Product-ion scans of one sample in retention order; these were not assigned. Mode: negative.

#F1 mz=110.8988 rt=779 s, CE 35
strong (>30%): 51.3855 67.1157 68.0138 68.4933 101.9020 103.4593

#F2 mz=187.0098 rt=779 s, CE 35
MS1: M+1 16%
strong (>30%): 59.0133 64.3717 65.6551 71.8500 76.3709 86.9037 111.4249 173.5541
medium (5-30%): 59.1280 133.5352

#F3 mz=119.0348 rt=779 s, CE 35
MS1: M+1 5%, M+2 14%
strong (>30%): 59.0135

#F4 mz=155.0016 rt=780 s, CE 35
strong (>30%): 59.0135

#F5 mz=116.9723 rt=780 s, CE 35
strong (>30%): 53.0098 59.0133 62.0179 62.9724 73.0290 99.9253

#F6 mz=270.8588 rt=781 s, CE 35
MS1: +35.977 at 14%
strong (>30%): 84.0659 137.9422 149.9937 150.0002 150.0064 200.7823 232.7920

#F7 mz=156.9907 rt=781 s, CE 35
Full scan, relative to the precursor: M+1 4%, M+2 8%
strong (>30%): 59.0135

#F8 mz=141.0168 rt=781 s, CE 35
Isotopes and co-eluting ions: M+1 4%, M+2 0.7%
strong (>30%): 59.0135

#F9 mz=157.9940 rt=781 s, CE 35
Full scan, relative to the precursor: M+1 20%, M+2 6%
strong (>30%): 59.0135
medium (5-30%): 60.0168

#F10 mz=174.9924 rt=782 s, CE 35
strong (>30%): 59.0135
medium (5-30%): 50.8829 58.3408 59.3077 64.7465 69.7709 73.9581 88.3904 101.2219 173.0481

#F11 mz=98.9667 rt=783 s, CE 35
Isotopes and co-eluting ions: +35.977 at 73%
strong (>30%): 59.0134 60.9928
medium (5-30%): 56.9331 57.8932 75.9820 92.9884

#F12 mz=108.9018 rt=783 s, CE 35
strong (>30%): 52.4137 62.6084 64.8469 73.7765

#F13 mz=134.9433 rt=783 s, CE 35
strong (>30%): 57.9102 59.0134 75.9960 85.0555 107.0359 111.9060

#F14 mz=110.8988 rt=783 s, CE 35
strong (>30%): 55.8210 56.4204 60.5926 69.6707 72.6959 74.2188 84.3367 85.2351 91.6866 94.8915

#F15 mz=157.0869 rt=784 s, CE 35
strong (>30%): 59.0135

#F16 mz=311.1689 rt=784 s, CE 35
strong (>30%): 59.0133 183.0115 311.1685
medium (5-30%): 58.9097 145.0223 145.8957 146.1739 157.2061 203.1333 294.1752

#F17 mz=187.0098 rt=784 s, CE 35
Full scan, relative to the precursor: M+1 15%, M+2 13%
strong (>30%): 52.9090 59.0134 68.9584 75.0492 131.1005 159.0145

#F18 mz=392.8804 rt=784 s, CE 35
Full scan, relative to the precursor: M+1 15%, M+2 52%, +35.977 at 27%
strong (>30%): 59.0135 156.9906
medium (5-30%): 54.0361 231.1987 233.0342 284.6888

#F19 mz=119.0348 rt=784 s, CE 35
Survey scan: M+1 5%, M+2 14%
strong (>30%): 59.0135

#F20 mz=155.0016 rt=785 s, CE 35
strong (>30%): 59.0135

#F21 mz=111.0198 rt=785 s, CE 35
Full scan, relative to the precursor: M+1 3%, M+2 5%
strong (>30%): 51.5889 57.1550 60.6289 62.7923 64.9662 66.3060 70.4962 74.4317 79.9162 111.0194

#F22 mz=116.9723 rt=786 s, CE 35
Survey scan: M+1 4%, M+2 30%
strong (>30%): 59.0133 73.0289
medium (5-30%): 99.9592

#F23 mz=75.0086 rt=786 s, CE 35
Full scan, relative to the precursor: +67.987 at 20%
strong (>30%): 51.3490 58.3256 59.7128 66.2860 69.4322 75.0082

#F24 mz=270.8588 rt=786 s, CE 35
strong (>30%): 59.0134 107.0098 149.9930 149.9995 150.0058 166.8833 180.9862 187.0319 217.2269

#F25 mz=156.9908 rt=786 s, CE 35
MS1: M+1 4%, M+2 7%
strong (>30%): 59.0135

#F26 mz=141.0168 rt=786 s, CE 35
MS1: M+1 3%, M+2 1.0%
strong (>30%): 59.0135

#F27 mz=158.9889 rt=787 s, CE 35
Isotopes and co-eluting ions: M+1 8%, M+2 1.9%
strong (>30%): 59.0135

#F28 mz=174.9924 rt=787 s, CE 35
strong (>30%): 59.0135
medium (5-30%): 85.9274 111.0615 118.8541

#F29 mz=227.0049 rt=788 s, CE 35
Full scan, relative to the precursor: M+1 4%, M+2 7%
strong (>30%): 59.0135
medium (5-30%): 148.9725 166.9834
weak (<5%): 134.0405

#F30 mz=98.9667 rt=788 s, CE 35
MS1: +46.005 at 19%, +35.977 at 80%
strong (>30%): 59.0134 60.9926
medium (5-30%): 50.6078 50.6632 56.2631 57.7864 62.1055 83.7448 93.2247

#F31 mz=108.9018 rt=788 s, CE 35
strong (>30%): 52.2551 66.9090 71.5739 81.6966 94.6936

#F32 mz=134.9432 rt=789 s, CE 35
strong (>30%): 59.0135 65.8994 129.1393

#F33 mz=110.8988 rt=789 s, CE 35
strong (>30%): 70.8768 75.8989

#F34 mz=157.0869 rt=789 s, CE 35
strong (>30%): 59.0135

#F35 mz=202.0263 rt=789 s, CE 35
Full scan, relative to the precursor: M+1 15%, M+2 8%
strong (>30%): 59.0135
medium (5-30%): 60.0167 85.1204 86.9397

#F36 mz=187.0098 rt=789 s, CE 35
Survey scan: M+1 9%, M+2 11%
strong (>30%): 59.0135 74.9568 76.9596 79.9243 126.1046 159.0145

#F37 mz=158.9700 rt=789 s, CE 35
strong (>30%): 59.0135
medium (5-30%): 61.0176

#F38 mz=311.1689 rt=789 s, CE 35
strong (>30%): 59.0134 183.0116 311.1681
medium (5-30%): 149.9787 149.9846 149.9973 229.8315 240.1418 269.0981 294.7795

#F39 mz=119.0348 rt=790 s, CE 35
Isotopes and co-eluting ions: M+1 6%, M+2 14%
strong (>30%): 59.0135

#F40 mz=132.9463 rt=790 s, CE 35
strong (>30%): 59.0136
medium (5-30%): 59.0198 79.0558 84.8702

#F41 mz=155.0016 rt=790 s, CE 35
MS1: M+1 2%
strong (>30%): 59.0135

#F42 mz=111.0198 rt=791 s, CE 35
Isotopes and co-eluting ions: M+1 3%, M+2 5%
strong (>30%): 52.5393 54.2815 59.1411 64.7382 111.0194

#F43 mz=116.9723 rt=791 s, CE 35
strong (>30%): 59.0134 73.0290 75.0084 109.0782

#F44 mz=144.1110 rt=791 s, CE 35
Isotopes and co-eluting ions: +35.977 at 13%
strong (>30%): 60.0296 61.9879 62.9938 80.9580 102.0080

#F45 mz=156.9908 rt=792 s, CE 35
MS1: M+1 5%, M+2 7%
strong (>30%): 59.0135

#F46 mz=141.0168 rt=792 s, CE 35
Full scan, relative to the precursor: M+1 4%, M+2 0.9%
strong (>30%): 59.0135

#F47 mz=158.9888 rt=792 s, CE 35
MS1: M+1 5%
strong (>30%): 59.0135
medium (5-30%): 61.0176

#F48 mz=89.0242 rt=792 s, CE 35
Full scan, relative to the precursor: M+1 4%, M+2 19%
strong (>30%): 50.7523 56.4782 67.0709 73.6581 80.3663 80.5280 85.0210 89.0239

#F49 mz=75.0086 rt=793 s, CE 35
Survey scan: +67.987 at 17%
strong (>30%): 65.0773 75.0083

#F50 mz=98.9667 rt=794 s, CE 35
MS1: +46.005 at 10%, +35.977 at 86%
strong (>30%): 59.0134 60.9927
medium (5-30%): 74.9862 81.0056 88.0090

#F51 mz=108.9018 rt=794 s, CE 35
strong (>30%): 57.1389 57.6676 67.8626 79.8278 103.5493 105.9607

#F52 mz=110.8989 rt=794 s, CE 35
strong (>30%): 55.0640 57.0614 96.8770

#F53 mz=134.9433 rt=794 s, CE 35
strong (>30%): 53.9617 58.9170 59.0135 66.0502 76.0822

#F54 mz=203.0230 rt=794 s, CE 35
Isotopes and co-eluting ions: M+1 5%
strong (>30%): 59.0135
medium (5-30%): 54.5596 58.4015 61.7952 67.4187 88.4313 107.6786 124.8289 143.1072

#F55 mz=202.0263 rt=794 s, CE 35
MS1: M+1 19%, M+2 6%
strong (>30%): 59.0135
medium (5-30%): 61.0826 82.8824 139.9169

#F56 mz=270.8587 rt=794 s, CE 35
strong (>30%): 59.0135 134.0364 137.8381 266.9621

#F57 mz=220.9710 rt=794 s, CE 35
strong (>30%): 59.0133 68.9440 90.9504 93.1151 134.9469

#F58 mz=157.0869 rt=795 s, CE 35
strong (>30%): 59.0135

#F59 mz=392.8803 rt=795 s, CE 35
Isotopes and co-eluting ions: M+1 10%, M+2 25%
strong (>30%): 59.0135 156.9904
medium (5-30%): 52.0012 98.9646 190.2000

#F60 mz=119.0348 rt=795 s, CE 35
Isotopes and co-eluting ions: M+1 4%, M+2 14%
strong (>30%): 59.0135

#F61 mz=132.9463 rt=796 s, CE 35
strong (>30%): 59.0136
medium (5-30%): 106.8998 115.0033 126.8782

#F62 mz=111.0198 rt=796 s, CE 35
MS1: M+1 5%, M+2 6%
strong (>30%): 50.5432 50.8812 54.2712 56.6216 88.2857 88.7385 91.2747 103.9337 104.1628 111.0194

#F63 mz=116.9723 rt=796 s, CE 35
strong (>30%): 51.5334 52.4115 54.5457 59.0135 61.6615 73.0290 80.1948 81.1734 93.7817 99.8339

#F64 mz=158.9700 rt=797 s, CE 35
strong (>30%): 59.0135
weak (<5%): 60.0167

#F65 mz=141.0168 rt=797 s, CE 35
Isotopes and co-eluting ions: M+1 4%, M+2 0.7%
strong (>30%): 59.0135

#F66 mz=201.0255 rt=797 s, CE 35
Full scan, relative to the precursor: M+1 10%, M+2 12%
strong (>30%): 59.0135

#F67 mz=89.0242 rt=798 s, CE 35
strong (>30%): 53.2639 54.0164 73.1465 89.0239

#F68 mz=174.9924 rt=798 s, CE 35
strong (>30%): 59.0135
medium (5-30%): 71.0213 80.0612 107.9944

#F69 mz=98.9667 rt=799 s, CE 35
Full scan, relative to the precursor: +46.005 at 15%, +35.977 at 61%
strong (>30%): 59.0134 60.9926
medium (5-30%): 80.9533 90.9128

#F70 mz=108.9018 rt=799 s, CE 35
strong (>30%): 50.9210 59.4141 60.1355 76.2885 76.9241 84.3924 84.6005 84.7459 86.0257

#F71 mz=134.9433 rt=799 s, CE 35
strong (>30%): 59.0134 75.8753 99.9253

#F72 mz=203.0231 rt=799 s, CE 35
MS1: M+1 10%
strong (>30%): 59.0135
medium (5-30%): 52.9332 92.8909 143.1074

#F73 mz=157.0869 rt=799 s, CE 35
strong (>30%): 59.0135

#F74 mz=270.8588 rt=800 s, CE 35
strong (>30%): 50.0392 51.9527 62.0734 86.0060 130.0959 192.9626 193.7779

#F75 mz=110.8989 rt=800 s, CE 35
strong (>30%): 60.4020 83.2666 83.4219 89.2068 100.4857

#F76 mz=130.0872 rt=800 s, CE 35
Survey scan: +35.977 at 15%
strong (>30%): 51.9755 63.0639 68.7540 82.9021 88.2075 98.2140

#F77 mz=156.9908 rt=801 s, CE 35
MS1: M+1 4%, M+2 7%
strong (>30%): 59.0135

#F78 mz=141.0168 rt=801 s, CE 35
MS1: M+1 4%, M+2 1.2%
strong (>30%): 59.0135

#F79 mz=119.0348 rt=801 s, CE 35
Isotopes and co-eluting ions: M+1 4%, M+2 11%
strong (>30%): 59.0135

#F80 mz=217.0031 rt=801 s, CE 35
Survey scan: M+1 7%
strong (>30%): 59.0135
medium (5-30%): 145.8204 174.9923
weak (<5%): 67.0011

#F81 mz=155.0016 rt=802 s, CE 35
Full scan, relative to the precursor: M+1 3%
strong (>30%): 59.0135

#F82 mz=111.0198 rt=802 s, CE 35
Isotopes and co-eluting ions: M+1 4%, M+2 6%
strong (>30%): 50.2404 52.8355 54.3507 84.6723 87.4725 93.8779 98.1937 98.5990 100.7384 111.0194

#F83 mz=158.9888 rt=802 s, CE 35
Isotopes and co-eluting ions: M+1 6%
strong (>30%): 59.0135
medium (5-30%): 61.0175

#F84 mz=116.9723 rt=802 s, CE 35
strong (>30%): 59.0134
medium (5-30%): 51.3100 51.3670 53.4367 54.7227 57.2677 71.2876

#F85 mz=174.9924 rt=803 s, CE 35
strong (>30%): 59.0135
medium (5-30%): 68.9603 79.9684 88.9203 124.0729

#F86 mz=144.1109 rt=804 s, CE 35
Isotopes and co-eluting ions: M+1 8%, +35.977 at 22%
strong (>30%): 58.0664 61.9878 63.0569 71.0432 123.0188 133.1776

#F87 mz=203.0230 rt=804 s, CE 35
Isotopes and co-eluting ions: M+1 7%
strong (>30%): 59.0135
medium (5-30%): 50.9158 70.9714 143.1071

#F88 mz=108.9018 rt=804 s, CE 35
strong (>30%): 50.5427 50.9337 51.0801 54.5236 57.4351 62.8388 92.9178

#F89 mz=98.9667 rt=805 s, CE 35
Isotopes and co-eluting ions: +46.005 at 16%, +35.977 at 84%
strong (>30%): 59.0134 60.9926
medium (5-30%): 52.8215 55.2937 55.7440 57.4104 77.2806 78.1401

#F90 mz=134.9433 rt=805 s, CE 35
strong (>30%): 51.5118 59.0134 65.7380 76.7949 96.7947 97.5120 99.9253

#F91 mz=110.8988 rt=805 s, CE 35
strong (>30%): 52.2301 66.5984 67.7518 88.9623 89.1636 95.8212 99.2321

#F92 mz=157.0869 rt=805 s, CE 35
strong (>30%): 59.0135

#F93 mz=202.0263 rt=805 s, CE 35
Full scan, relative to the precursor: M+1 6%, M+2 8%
strong (>30%): 59.0135
medium (5-30%): 58.0775 60.0167 61.9591 170.0362

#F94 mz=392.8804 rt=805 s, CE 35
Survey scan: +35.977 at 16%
strong (>30%): 59.0134
medium (5-30%): 54.9909 97.8909 136.1657 150.0377

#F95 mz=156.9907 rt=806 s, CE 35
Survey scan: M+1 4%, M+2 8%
strong (>30%): 59.0135

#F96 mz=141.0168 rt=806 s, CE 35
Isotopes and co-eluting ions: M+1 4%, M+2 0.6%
strong (>30%): 59.0135

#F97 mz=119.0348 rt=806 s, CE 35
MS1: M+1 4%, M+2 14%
strong (>30%): 59.0135

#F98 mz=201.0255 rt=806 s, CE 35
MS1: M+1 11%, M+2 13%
strong (>30%): 59.0135
medium (5-30%): 201.0251
weak (<5%): 157.0349

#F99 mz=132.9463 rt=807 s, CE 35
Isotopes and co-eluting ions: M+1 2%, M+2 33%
strong (>30%): 59.0135
medium (5-30%): 56.1799 58.5553 69.3888 71.0135 77.5443 87.1062 115.4246

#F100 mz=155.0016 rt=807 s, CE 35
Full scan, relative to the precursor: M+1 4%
strong (>30%): 59.0135

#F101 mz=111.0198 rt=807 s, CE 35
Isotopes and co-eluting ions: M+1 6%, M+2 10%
strong (>30%): 56.1919 59.2012 69.2508 73.6081 73.8002 74.7311 96.6053 99.1726 105.7386 111.0194

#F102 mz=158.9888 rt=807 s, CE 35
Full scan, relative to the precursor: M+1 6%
strong (>30%): 59.0135

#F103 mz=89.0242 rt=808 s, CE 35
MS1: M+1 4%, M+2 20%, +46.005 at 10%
strong (>30%): 50.9803 51.4557 55.8061 56.8530 57.6219 62.5488 63.4248 72.1661 85.7591 89.0239

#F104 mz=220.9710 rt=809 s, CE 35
strong (>30%): 51.9696 59.0134 100.1053 117.1052 133.8879 135.9557 155.0428

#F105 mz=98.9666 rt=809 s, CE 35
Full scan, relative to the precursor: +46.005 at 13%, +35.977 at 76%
strong (>30%): 59.0135 60.9927
medium (5-30%): 59.9974 72.8943

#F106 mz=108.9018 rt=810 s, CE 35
strong (>30%): 53.8462 55.6298 70.6265 74.5270 80.3253 80.4820 89.2724 105.7559

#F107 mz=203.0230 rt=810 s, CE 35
strong (>30%): 59.0135
medium (5-30%): 126.8919 143.1074 168.0489

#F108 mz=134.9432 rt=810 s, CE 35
strong (>30%): 55.7299 57.8825 59.0134 65.6672 86.8429 96.4755 106.3614 108.3741 112.2964 124.2459

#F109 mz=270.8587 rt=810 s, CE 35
strong (>30%): 54.5340 58.4815 59.0135 59.8266 96.3593 115.6792 130.4982 145.9185 150.2024

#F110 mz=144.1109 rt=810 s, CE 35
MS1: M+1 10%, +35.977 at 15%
strong (>30%): 58.0412 58.1727 61.6667 61.9879 62.3720 67.2854 69.7814 107.6758 117.4653

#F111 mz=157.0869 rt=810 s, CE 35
strong (>30%): 59.0135

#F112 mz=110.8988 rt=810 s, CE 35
strong (>30%): 58.9570 66.0915 78.0747 80.9957

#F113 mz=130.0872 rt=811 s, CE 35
strong (>30%): 50.1531 53.0860 53.0874 60.5585 63.1979 63.3093 69.3202 103.4403

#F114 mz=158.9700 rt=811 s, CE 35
strong (>30%): 59.0135
medium (5-30%): 61.0176
weak (<5%): 60.0167

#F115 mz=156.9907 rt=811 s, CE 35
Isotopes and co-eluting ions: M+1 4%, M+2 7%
strong (>30%): 59.0135

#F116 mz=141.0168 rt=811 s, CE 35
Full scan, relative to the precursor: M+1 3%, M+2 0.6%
strong (>30%): 59.0135

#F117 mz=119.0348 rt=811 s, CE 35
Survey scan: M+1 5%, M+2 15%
strong (>30%): 59.0135

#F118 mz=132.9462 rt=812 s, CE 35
strong (>30%): 59.0135
medium (5-30%): 55.8440 58.8830 67.3022 71.0134 81.3446 85.2596 85.9380 130.5372

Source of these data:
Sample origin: Vibrio cholerae
Instrument: Thermo Fusion Orbitrap
Sample: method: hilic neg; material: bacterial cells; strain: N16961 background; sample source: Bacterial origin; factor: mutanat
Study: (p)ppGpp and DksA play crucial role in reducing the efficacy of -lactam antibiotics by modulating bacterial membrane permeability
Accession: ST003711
